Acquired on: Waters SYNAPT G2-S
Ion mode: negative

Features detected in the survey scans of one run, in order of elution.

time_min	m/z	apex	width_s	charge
12.74	814.753	5.4e2	61	-
12.74	220.952	1.7e2	28	-
12.82	279.161	1.2e3	28	1
12.82	183.011	7.7e2	48	-
12.82	840.771	7.6e2	28	-
12.82	531.094	5.0e2	41	-
12.82	121.029	4.6e2	48	-
12.82	395.124	4.2e2	41	-
12.82	271.061	2.8e2	65	-
12.82	144.045	2.7e2	25	-
12.82	417.892	2.6e2	35	-
12.82	683.040	2.2e2	35	-
12.82	422.814	1.9e2	28	-
12.88	425.252	6.4e2	28	-
12.88	722.772	5.2e2	32	-
12.88	712.735	4.8e2	48	-
12.88	662.822	3.9e2	23	-
12.88	165.979	1.7e2	20	-
12.93	321.207	1.0e3	49	1
12.93	135.894	5.9e2	80	-
12.93	377.157	3.7e2	20	-
12.93	333.921	3.6e2	48	-
12.93	341.001	2.9e2	61	-
12.93	492.808	2.6e2	61	-
12.93	479.072	2.4e2	45	-
13.01	364.853	2.7e2	56	-
13.01	381.153	2.1e2	36	-
13.01	658.723	1.8e2	65	-
13.01	532.785	1.8e2	36	-
13.01	397.223	1.7e2	25	-
13.07	313.172	9.8e2	40	-
13.07	383.183	3.7e2	69	-
13.07	805.611	2.8e2	45	-
13.07	224.998	2.4e2	84	-
13.15	364.865	5.7e2	45	-
13.15	515.122	5.2e2	53	-
13.15	138.018	5.2e2	20	-
13.15	265.947	5.1e2	28	-
13.15	584.781	3.2e2	37	-
13.15	822.704	3.2e2	93	-
13.15	752.718	3.2e2	57	-
13.15	434.851	3.0e2	56	-
13.15	512.915	2.1e2	73	-
13.21	129.975	1.5e3	85	-
13.21	280.903	1.0e3	20	-
13.21	626.778	9.3e2	25	-
13.21	432.849	7.8e2	40	-
13.21	351.217	7.7e2	28	-
13.21	197.961	4.7e2	28	-
13.21	333.933	4.6e2	21	-
13.21	349.908	3.4e2	32	-
13.21	583.108	3.2e2	40	-
13.21	791.768	3.2e2	25	-
13.21	337.200	2.9e2	45	-
13.21	818.729	2.0e2	21	-
13.29	804.723	1.6e3	17	-
13.29	736.738	1.3e3	17	-
13.29	706.789	1.3e3	17	-
13.29	842.763	1.2e3	17	-
13.29	542.820	1.2e3	17	-
13.29	196.946	1.1e3	65	-
13.29	558.794	9.5e2	17	-
13.29	668.753	9.5e2	32	-
13.29	584.793	9.3e2	96	-
13.29	308.912	8.8e2	17	-
13.29	553.852	8.6e2	17	-
13.29	469.893	8.4e2	17	-
13.29	846.706	7.7e2	25	-
13.29	628.776	7.5e2	17	-
13.29	570.820	7.1e2	32	-
13.29	780.718	7.0e2	20	-
13.29	806.725	6.9e2	17	-
13.29	820.698	5.9e2	73	-
13.29	418.876	5.9e2	40	-
13.29	780.764	5.5e2	12	-
13.29	104.953	5.5e2	29	-
13.29	738.736	5.5e2	28	-
13.29	128.959	5.1e2	37	-
13.29	806.772	5.0e2	28	-
13.29	350.890	4.7e2	37	-
13.29	125.928	4.1e2	93	-
13.29	764.789	3.8e2	20	-
13.29	783.737	3.0e2	25	-
13.29	766.743	2.7e2	37	-
13.29	485.881	2.6e2	32	-
13.35	458.859	1.4e3	20	-
13.35	391.220	6.0e2	24	-
13.35	544.815	4.4e2	20	-
13.35	403.256	3.9e2	15	-
13.35	128.035	3.0e2	81	-
13.35	442.798	2.8e2	33	-
13.35	297.152	2.8e2	25	-
13.35	137.891	2.7e2	93	-
13.41	114.989	1.1e3	32	-
13.49	421.220	1.5e3	16	-
13.49	200.879	1.2e3	13	-
13.49	135.970	1.2e3	20	-
13.49	134.865	1.0e3	37	-
13.49	149.994	8.4e2	45	-
13.49	279.612	7.6e2	16	-
13.49	178.948	4.1e2	32	-
13.49	353.195	3.2e2	28	-
13.49	440.882	2.8e2	28	-
13.49	180.923	2.8e2	60	-
13.55	118.927	1.4e3	20	-
13.55	168.988	1.3e3	25	-
13.55	184.875	8.6e2	16	-
13.55	186.874	3.7e2	36	-
13.55	137.898	1.8e2	59	-
13.63	224.060	1.4e3	16	-
13.63	150.914	1.3e3	28	-
13.63	258.914	7.0e2	33	-
13.63	132.867	6.7e2	33	-
13.63	240.907	6.3e2	89	-
13.63	245.064	4.6e2	16	-
13.63	311.829	3.5e2	36	-
13.63	231.868	1.8e2	36	-
13.68	307.852	1.6e3	28	1
13.68	146.937	1.4e3	28	-
13.68	194.904	1.3e3	40	-
13.68	263.863	9.0e2	23	-
13.68	261.848	7.3e2	23	-
13.68	233.929	7.2e2	40	-
13.68	185.883	6.5e2	36	-
13.68	459.824	5.9e2	36	-
13.68	206.971	5.9e2	28	-
13.68	218.867	5.8e2	20	-
13.68	265.825	5.2e2	20	-
13.68	394.885	4.6e2	48	-
13.68	247.891	3.4e2	23	-
13.68	392.845	2.9e2	32	-
13.68	416.842	2.8e2	28	-
13.68	446.756	2.0e2	28	-
13.76	488.819	1.3e3	23	1
13.76	492.797	1.1e3	53	-
13.76	278.850	9.1e2	36	-
13.76	294.826	8.4e2	28	1
13.76	135.901	8.3e2	33	-
13.76	143.935	8.2e2	36	-
13.76	217.860	6.7e2	15	-
13.76	225.896	6.3e2	33	-
13.76	482.803	6.1e2	20	-
13.76	196.911	5.4e2	23	-
13.76	326.898	4.8e2	48	-
13.76	193.916	4.4e2	33	-
13.76	463.760	3.7e2	33	-
13.76	339.824	3.7e2	28	-
13.76	375.838	3.6e2	33	-
13.76	452.806	3.5e2	28	-
13.76	342.820	3.5e2	23	-
13.76	618.775	3.5e2	40	-
13.76	354.853	3.3e2	41	-
13.76	331.839	2.0e2	40	-
13.76	776.616	1.9e2	28	-
13.76	422.839	1.7e2	28	-
13.76	414.757	1.5e2	23	-
13.82	365.881	1.1e3	59	-
13.82	350.854	9.5e2	28	-
13.82	149.907	9.0e2	40	-
13.82	291.881	8.4e2	40	-
13.82	161.925	8.4e2	36	-
13.82	418.840	7.9e2	16	-
13.82	359.866	7.3e2	31	-
13.82	556.805	7.1e2	28	-
13.82	166.910	6.3e2	32	-
13.82	391.837	6.1e2	40	-
13.82	395.775	5.5e2	25	-
13.82	229.873	5.4e2	44	-
13.82	605.742	5.2e2	25	-
13.82	502.786	3.7e2	25	-
13.82	392.775	3.7e2	28	-
13.82	205.932	3.2e2	43	-
13.82	576.748	3.2e2	72	-
13.82	149.928	2.7e2	56	-
13.82	660.697	2.7e2	28	-
13.82	250.837	2.6e2	40	-
13.82	401.826	2.6e2	51	-
13.82	241.906	2.5e2	52	-
13.82	469.811	2.3e2	28	-
13.82	486.825	2.2e2	52	-
13.82	505.796	1.9e2	31	-
13.88	375.873	1.0e3	71	-
13.88	173.871	5.1e2	36	-
13.88	346.836	4.6e2	28	-
13.88	241.900	4.4e2	28	-
13.88	595.690	4.1e2	40	-
13.88	460.833	3.6e2	36	-
13.88	388.796	3.6e2	25	-
13.88	340.831	3.4e2	49	-
13.88	443.823	3.4e2	53	-
13.88	582.763	3.2e2	48	-
13.88	260.860	2.4e2	25	-
13.88	495.732	2.4e2	40	-
13.88	367.859	2.3e2	35	-
13.88	565.796	2.3e2	48	-
13.88	329.834	2.2e2	36	-
13.88	371.828	2.1e2	28	-
13.88	346.799	2.1e2	28	-
13.88	384.820	1.8e2	20	-
13.96	167.918	1.2e3	48	-
